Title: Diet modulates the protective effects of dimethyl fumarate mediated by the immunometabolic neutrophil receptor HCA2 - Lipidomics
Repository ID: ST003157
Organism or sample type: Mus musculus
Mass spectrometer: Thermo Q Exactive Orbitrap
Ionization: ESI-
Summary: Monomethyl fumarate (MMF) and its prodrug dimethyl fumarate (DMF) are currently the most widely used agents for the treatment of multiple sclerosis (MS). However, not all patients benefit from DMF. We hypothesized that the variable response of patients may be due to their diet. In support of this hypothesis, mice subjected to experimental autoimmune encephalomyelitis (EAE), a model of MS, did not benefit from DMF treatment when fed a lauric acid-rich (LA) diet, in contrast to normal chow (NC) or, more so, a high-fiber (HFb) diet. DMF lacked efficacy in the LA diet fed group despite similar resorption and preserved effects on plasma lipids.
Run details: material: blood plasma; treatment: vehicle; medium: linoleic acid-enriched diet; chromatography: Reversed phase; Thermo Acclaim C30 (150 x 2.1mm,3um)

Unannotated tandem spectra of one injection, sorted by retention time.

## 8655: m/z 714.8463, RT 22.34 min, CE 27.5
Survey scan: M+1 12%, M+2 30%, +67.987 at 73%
[303.093, 51]
[280.395, 56]
[278.062, 57]
[201.665, 55]
[91.973, 100]
[84.702, 47]
[75.679, 45]

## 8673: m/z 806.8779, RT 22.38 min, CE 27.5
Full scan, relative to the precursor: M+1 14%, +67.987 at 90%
[248.962, 57]
[169.186, 59]
[112.987, 61]
[91.978, 100]
[91.972, 80]

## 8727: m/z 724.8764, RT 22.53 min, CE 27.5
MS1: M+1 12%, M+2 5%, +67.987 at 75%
[621.910, 35]
[580.340, 37]
[565.629, 32]
[494.041, 37]
[490.160, 42]
[400.676, 34]
[365.811, 36]
[248.959, 41]
[112.987, 69]
[91.973, 100]

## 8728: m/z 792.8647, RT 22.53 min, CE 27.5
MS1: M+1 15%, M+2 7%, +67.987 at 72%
[652.775, 29]
[327.362, 29]
[325.377, 26]
[248.960, 62]
[112.987, 63]
[91.979, 44]
[91.974, 100]
[57.038, 22]

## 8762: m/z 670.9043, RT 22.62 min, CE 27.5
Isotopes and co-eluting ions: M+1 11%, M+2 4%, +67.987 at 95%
[647.000, 46]
[645.306, 43]
[634.638, 36]
[525.251, 35]
[301.211, 43]
[112.987, 36]
[93.982, 34]
[91.973, 100]
[85.095, 33]
[71.088, 33]

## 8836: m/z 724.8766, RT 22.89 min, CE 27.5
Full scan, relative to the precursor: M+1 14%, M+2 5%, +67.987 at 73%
[440.073, 25]
[432.308, 26]
[248.962, 33]
[112.987, 45]
[100.070, 22]
[91.977, 100]
[66.080, 19]
[59.984, 18]
[56.940, 20]

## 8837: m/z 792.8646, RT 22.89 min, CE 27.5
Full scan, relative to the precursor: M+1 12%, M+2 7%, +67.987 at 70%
[662.988, 39]
[539.130, 36]
[534.916, 35]
[316.947, 50]
[248.960, 71]
[180.974, 45]
[112.987, 72]
[93.976, 36]
[91.979, 67]
[91.973, 100]
[91.877, 32]
[84.949, 32]

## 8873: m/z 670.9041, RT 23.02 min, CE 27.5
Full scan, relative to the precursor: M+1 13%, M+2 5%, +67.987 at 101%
[653.158, 57]
[473.934, 58]
[149.911, 52]
[112.987, 95]
[91.978, 78]
[91.972, 100]

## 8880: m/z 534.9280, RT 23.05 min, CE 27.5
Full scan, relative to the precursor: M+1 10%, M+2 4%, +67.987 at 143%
[414.353, 53]
[303.884, 54]
[215.070, 45]
[112.987, 52]
[91.977, 100]
[77.109, 42]

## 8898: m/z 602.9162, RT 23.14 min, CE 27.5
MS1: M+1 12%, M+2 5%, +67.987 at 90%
[568.191, 35]
[451.735, 33]
[302.289, 26]
[244.222, 31]
[112.987, 54]
[91.977, 100]

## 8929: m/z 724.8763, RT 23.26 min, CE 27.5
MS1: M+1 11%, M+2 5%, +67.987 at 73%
[542.764, 31]
[339.984, 26]
[248.962, 30]
[154.110, 21]
[112.987, 44]
[104.877, 26]
[91.974, 100]
[59.905, 20]

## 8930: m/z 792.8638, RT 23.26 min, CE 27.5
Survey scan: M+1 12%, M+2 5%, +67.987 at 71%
[570.010, 34]
[360.113, 38]
[316.947, 31]
[293.904, 31]
[248.961, 57]
[236.121, 37]
[210.889, 30]
[170.053, 29]
[166.202, 33]
[112.987, 59]
[91.978, 100]
[67.022, 30]

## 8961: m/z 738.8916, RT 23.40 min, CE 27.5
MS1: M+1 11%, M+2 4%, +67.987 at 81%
[720.996, 42]
[550.285, 37]
[347.712, 45]
[91.976, 100]
[63.946, 31]

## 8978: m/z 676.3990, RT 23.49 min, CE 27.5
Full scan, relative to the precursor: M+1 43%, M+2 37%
[645.898, 54]
[640.022, 53]
[587.407, 85]
[570.506, 68]
[450.143, 50]
[166.056, 44]
[91.978, 100]
[91.107, 41]

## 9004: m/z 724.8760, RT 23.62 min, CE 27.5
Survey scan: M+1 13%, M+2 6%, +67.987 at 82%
[706.853, 32]
[680.183, 33]
[350.228, 31]
[295.014, 32]
[273.770, 32]
[248.961, 42]
[180.975, 33]
[112.987, 85]
[91.978, 100]
[75.008, 27]
[60.065, 26]

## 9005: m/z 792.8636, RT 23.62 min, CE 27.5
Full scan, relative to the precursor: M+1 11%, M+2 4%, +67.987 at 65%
[786.947, 42]
[615.965, 39]
[434.365, 36]
[275.785, 32]
[248.960, 71]
[172.841, 34]
[112.987, 89]
[111.919, 37]
[91.977, 100]
[88.991, 35]

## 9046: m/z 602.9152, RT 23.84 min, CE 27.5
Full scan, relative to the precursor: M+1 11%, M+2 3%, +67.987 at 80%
[584.246, 38]
[419.811, 48]
[211.061, 36]
[112.987, 88]
[91.978, 100]
[91.972, 67]

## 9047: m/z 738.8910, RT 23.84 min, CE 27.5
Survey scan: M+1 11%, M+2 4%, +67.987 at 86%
[732.109, 42]
[391.382, 52]
[390.892, 44]
[277.184, 48]
[235.266, 48]
[234.240, 44]
[112.987, 39]
[91.978, 100]
[91.972, 84]

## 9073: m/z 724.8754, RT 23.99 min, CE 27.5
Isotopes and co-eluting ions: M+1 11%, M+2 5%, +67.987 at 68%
[575.588, 56]
[491.809, 46]
[490.016, 54]
[409.826, 52]
[382.401, 55]
[277.172, 58]
[176.054, 56]
[112.987, 66]
[91.973, 100]
[84.061, 47]

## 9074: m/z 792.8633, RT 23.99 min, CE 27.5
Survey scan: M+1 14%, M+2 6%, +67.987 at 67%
[398.710, 40]
[248.960, 53]
[140.077, 31]
[112.987, 50]
[91.974, 100]
[66.996, 23]

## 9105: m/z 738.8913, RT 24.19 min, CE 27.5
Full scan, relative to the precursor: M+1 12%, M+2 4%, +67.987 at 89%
[711.691, 30]
[512.671, 34]
[509.733, 34]
[496.023, 36]
[112.987, 38]
[91.977, 100]
[87.012, 26]
[76.048, 27]
[56.081, 28]

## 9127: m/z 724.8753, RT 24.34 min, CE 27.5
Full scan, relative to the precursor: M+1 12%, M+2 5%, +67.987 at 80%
[497.197, 28]
[408.564, 27]
[266.680, 27]
[140.697, 21]
[133.110, 28]
[91.976, 100]
[71.812, 24]

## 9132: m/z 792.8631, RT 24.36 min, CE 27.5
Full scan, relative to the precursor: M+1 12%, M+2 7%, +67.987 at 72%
[759.270, 41]
[737.786, 41]
[541.628, 40]
[524.278, 33]
[515.073, 38]
[494.172, 34]
[391.296, 36]
[366.165, 36]
[287.842, 34]
[254.751, 36]
[248.961, 63]
[165.916, 30]
[112.987, 56]
[91.978, 100]
[91.972, 52]
[57.069, 25]

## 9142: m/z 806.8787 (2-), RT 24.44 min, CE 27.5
[1358.021, 67]
[669.393, 45]
[659.821, 62]
[655.044, 44]
[401.757, 56]
[330.965, 55]
[294.147, 38]
[292.994, 36]
[267.485, 43]
[259.402, 42]
[248.960, 100]
[144.985, 24]
[112.987, 63]
[112.698, 24]

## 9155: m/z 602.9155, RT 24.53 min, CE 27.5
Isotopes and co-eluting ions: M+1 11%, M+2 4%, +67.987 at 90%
[181.032, 26]
[150.860, 32]
[136.143, 27]
[136.036, 28]
[113.982, 26]
[113.925, 29]
[112.987, 29]
[91.976, 100]
[60.072, 29]

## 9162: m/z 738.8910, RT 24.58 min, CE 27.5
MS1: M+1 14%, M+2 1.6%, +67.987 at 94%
[326.401, 45]
[91.978, 100]
[91.973, 96]
[73.963, 49]
[57.061, 39]

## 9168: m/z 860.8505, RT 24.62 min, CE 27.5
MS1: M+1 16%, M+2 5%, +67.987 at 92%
[417.424, 28]
[251.780, 28]
[248.961, 66]
[229.200, 25]
[113.923, 24]
[112.987, 75]
[91.974, 100]

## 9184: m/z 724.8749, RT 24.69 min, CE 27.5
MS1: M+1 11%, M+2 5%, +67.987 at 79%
[295.698, 28]
[207.795, 29]
[144.955, 25]
[114.965, 25]
[112.987, 46]
[91.974, 100]
[84.022, 27]
[83.018, 25]
[73.004, 24]

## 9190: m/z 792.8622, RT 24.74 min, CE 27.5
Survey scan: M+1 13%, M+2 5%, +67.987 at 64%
[758.725, 25]
[484.241, 24]
[263.035, 24]
[248.961, 69]
[180.975, 34]
[166.946, 22]
[138.983, 22]
[112.988, 41]
[97.056, 23]
[91.975, 100]

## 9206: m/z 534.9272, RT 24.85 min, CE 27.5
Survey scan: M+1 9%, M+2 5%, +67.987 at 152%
[250.955, 31]
[176.751, 32]
[171.751, 31]
[112.987, 63]
[103.605, 29]
[91.976, 100]
[89.693, 36]
[87.655, 31]
[70.203, 28]
[65.641, 26]
[56.284, 29]
[51.519, 26]
